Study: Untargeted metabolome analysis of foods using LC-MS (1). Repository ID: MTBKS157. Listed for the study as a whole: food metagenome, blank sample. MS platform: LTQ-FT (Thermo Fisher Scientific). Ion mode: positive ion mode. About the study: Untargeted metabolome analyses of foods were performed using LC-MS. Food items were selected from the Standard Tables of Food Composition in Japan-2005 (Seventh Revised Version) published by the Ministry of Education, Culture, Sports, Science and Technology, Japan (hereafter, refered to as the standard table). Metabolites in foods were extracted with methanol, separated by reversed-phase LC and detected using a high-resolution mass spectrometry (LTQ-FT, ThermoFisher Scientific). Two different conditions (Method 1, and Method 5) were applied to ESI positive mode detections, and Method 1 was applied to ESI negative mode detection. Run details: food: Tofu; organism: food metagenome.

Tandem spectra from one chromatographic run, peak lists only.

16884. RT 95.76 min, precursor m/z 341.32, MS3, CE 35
#MZ  rel_int
233.2500  100
323.3431  90
251.3069  83
247.3142  27
172.9571  23
297.3127  20
134.8561  18
121.0588  17
159.1299  15
166.6713  9
201.4251  9
187.0836  8
151.0871  6
204.8890  6
143.0960  6
180.9969  6
132.9298  5
109.1085  5
145.1355  5
243.2260  5
123.0834  5
287.6042  4
163.0569  4
193.0282  4
183.0871  4
147.2350  4
298.9171  4
130.9861  4

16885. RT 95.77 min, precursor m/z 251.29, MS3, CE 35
#MZ  rel_int
97.0783  100
94.7514  59
80.7856  56
152.8759  45
107.0306  44
121.2431  14

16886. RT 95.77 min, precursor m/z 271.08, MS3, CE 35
#MZ  rel_int
152.8511  100
243.0888  61
215.0542  58
148.9510  47
225.2497  30
132.8741  21
254.3272  17
244.0450  17
174.1825  16
158.9842  13
208.9828  11
144.9554  11
229.1830  10
253.1512  10
203.2229  8
227.2930  7
188.2116  6
186.9321  6
147.0175  5
160.0148  5
165.1230  4
136.9161  3
205.9799  3
197.1305  3
229.9423  3

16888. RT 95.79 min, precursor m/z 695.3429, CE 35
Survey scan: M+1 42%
#MZ  rel_int
271.1565  100
663.3797  35
664.4769  8
677.4763  6
533.4882  4
243.1738  3

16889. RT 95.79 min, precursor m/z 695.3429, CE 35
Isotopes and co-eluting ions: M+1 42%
#MZ  rel_int
271.0882  100
272.1947  22
664.4205  19
677.3777  10
215.0855  5
253.1765  4
678.2695  4

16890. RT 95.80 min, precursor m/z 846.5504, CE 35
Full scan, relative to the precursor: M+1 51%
#MZ  rel_int
646.3741  100
828.7050  77
746.4344  76
728.6329  29
828.0009  25
714.4820  15
810.1086  10
688.5347  8
551.6160  7
448.2414  7
606.2996  7
802.0973  6
490.4861  4
811.1429  4
708.6036  4
691.6661  4

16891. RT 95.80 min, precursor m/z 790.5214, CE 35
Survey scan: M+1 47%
#MZ  rel_int
773.3699  100
755.3522  73
655.4992  48
772.5021  44
654.6789  25
673.3364  23
532.4926  16
632.4098  16
754.3657  15
737.3382  13
672.5576  11
633.4171  11
614.5122  9
774.4471  8
531.4114  5
631.5981  4
650.5030  4
735.7061  4
592.2607  3
349.0182  3

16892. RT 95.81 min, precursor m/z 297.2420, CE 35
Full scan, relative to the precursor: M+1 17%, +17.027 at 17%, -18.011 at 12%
#MZ  rel_int
279.1292  100
239.1288  9
197.0147  8
138.9904  3

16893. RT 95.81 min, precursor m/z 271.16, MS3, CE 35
#MZ  rel_int
215.0350  100
243.0997  49
253.0384  40
152.9245  36
148.8380  16
159.0794  15
224.6967  6
186.9505  5
165.3921  4
184.9789  3

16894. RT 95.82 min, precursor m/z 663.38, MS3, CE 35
#MZ  rel_int
607.3718  100
551.4186  39
495.3826  5

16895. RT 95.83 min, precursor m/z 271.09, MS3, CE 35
#MZ  rel_int
215.1451  100
153.0706  84
253.0762  54
243.1104  46
216.1101  28
149.0155  27
159.1395  27
197.1501  22
254.0212  18
154.0938  15
225.0810  15
244.1185  13
187.0462  11
169.0227  10
173.1874  10
198.1355  8
227.0868  7
145.1338  4
202.9680  3

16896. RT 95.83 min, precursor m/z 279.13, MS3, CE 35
#MZ  rel_int
221.1240  100
182.7636  29
169.0585  21
237.2226  20
203.2148  14
108.9342  13
94.9585  10
137.1177  9
146.9675  8
261.1708  8
233.4062  7
165.3964  7
81.0216  6
121.2032  5
181.1799  5
126.0612  4
139.0418  4
167.0954  3
130.8831  3
123.0629  3

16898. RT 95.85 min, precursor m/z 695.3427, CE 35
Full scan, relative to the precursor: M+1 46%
#MZ  rel_int
271.0776  100
272.1473  43
664.4783  14
678.4387  10
534.6754  8
243.1882  5
443.3106  3

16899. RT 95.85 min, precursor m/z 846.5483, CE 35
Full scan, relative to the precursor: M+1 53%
#MZ  rel_int
828.5536  100
746.4936  59
646.3762  55
728.3454  26
606.5347  14
710.1910  11
810.1495  10
714.5849  10
645.6160  8
810.7929  7
744.5601  7
773.4558  6
705.8268  5
535.4987  5
662.3782  4
435.3160  3
630.9478  3
778.1033  3
688.2990  3

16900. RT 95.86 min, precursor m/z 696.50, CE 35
#MZ  rel_int
271.0639  100
272.2032  68
678.4335  6
642.5898  5
665.5462  5
664.3135  4
534.3545  4
533.2145  3
543.5585  3
660.1833  3

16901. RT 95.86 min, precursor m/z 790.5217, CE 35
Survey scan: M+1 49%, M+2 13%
#MZ  rel_int
773.5070  100
755.3550  66
772.5786  50
754.3786  33
655.5342  28
632.2498  27
654.5036  19
737.4481  14
673.2401  13
633.3922  11
615.5195  8
774.5800  8
614.5366  8
672.3195  6
755.9958  6
532.6636  4
736.2088  4
650.6903  4
492.4675  3
483.3716  3

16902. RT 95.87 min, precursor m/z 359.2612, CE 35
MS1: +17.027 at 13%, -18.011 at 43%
#MZ  rel_int
341.2744  100
251.1953  30
265.2958  12
233.2012  3

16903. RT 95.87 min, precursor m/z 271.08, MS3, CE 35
#MZ  rel_int
215.1085  100
152.9939  79
243.1474  70
253.1806  26
144.9353  23
158.9297  20
149.1897  16
244.2764  12
229.2410  11
216.3936  9
254.1487  7
227.2010  6
186.9491  6
165.1010  6
110.5186  4
153.9269  3
197.1357  3
132.8710  3

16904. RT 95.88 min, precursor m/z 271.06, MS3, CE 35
#MZ  rel_int
215.1542  100
153.0270  57
148.9680  20
243.0380  20
244.1258  18
228.7082  14
144.9831  14
203.7802  10
159.0991  9
253.8596  7
186.9838  7
198.1432  6
253.1061  5
132.8759  5
164.5429  5
154.0905  4
225.1934  3
226.4233  3

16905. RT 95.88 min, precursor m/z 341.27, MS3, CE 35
#MZ  rel_int
233.2115  100
251.3187  83
323.3470  40
159.0280  36
173.0177  33
247.2089  30
120.9337  23
134.9868  21
165.1037  16
313.3108  16
149.0291  12
243.2839  12
162.8924  11
109.0673  9
285.5704  8
111.0076  7
227.6480  6
284.8760  6
109.8751  6
107.0388  5
139.6424  5
239.1624  4
259.1381  4
177.1082  4
274.0263  4
229.0135  4
271.2361  4
151.0995  4

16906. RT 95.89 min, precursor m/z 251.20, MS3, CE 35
#MZ  rel_int
112.9152  100
96.9065  92
233.3630  57
169.0272  52
95.1873  39
109.2058  38
135.2367  31
148.8531  26
125.3378  26
121.1189  25
78.8273  21
151.3007  21
80.8796  21
153.3350  10
181.2128  10

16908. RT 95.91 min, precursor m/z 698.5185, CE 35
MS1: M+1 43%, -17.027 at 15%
#MZ  rel_int
680.6984  100
271.1659  94
667.2489  52
680.0689  50
662.3278  48
601.7125  47
546.7325  37
562.8373  32
489.4315  31
587.5286  28
274.2221  26
623.4789  25
655.4246  24
389.3290  22
561.5087  22
331.3260  21
272.2539  20
467.5032  20
645.6177  19
663.3384  19
523.4329  17
373.2794  17
644.5648  16
365.8292  14
458.7814  13
545.6738  12
683.6885  12
340.3555  12

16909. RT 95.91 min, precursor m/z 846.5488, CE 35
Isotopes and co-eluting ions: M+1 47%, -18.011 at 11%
#MZ  rel_int
746.4950  100
828.6116  72
646.4844  71
728.5378  28
810.4691  15
706.4731  9
534.7230  8
693.8148  5
714.8905  5
827.4045  5
712.6137  4
448.1180  3
606.3834  3

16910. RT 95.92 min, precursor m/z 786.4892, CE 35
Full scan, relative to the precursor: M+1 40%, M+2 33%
#MZ  rel_int
668.4910  100
768.5517  40
750.5018  28
627.5445  12
545.4502  10
645.5161  8
725.4553  8
767.8664  5
628.6884  4
505.4323  4
316.1450  4
646.5173  4

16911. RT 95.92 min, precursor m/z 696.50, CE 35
#MZ  rel_int
271.1517  100
272.0721  42
678.3356  15
543.5474  6
660.6602  5
679.7098  5
648.3743  4
665.4797  4
534.3226  4
415.0246  4
609.1891  4
215.1199  4
664.4321  3
242.9880  3
642.4853  3

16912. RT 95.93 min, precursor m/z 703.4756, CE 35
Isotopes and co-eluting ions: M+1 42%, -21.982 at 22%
#MZ  rel_int
373.3280  100
409.3375  74
353.3909  72
685.4642  60
317.3713  50
603.6147  21
407.3700  17
546.5771  14
545.1654  14
604.4201  13
684.7717  12
605.5968  10
352.7829  8
632.6810  7
567.5322  7
391.4727  6
501.2471  6
511.0488  5
311.2519  5
561.5528  5
558.5489  5
602.3976  4
335.3488  4
504.3484  4
630.9044  4
463.4655  4
515.4885  3
441.3610  3

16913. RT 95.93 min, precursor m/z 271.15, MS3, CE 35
#MZ  rel_int
153.0257  100
149.0105  99
159.1265  62
215.0942  59
242.9684  49
253.0309  42
227.0781  33
216.2267  32
187.6738  23
244.0576  22
149.8915  18
153.9313  18
145.0593  15
225.3193  7
226.1704  4

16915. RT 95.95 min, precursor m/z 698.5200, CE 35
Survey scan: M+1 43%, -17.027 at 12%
#MZ  rel_int
680.1213  100
680.9853  83
624.8414  56
627.7234  47
559.6849  46
654.4396  36
601.5484  35
271.2074  31
373.4062  28
341.1919  22
655.5508  21
316.2709  21
597.7288  21
602.5117  21
644.3155  19
411.3304  19
437.7474  18
488.2417  14
519.4636  13
285.0061  12
274.2447  12
452.3360  12
495.4802  12
662.0083  12
612.6162  11
565.1556  8
551.3551  7
272.0088  7

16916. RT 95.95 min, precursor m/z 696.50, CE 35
#MZ  rel_int
271.0804  100
272.1476  58
678.3671  13
664.6194  11
665.4969  10
215.0729  8
660.5112  7
534.2809  5
552.3421  5
379.3775  4

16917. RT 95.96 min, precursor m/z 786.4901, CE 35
#MZ  rel_int
768.3253  100
668.4432  81
750.4156  30
627.6018  19
645.4921  15
628.6122  10
725.3515  8
670.4520  7
545.5776  5
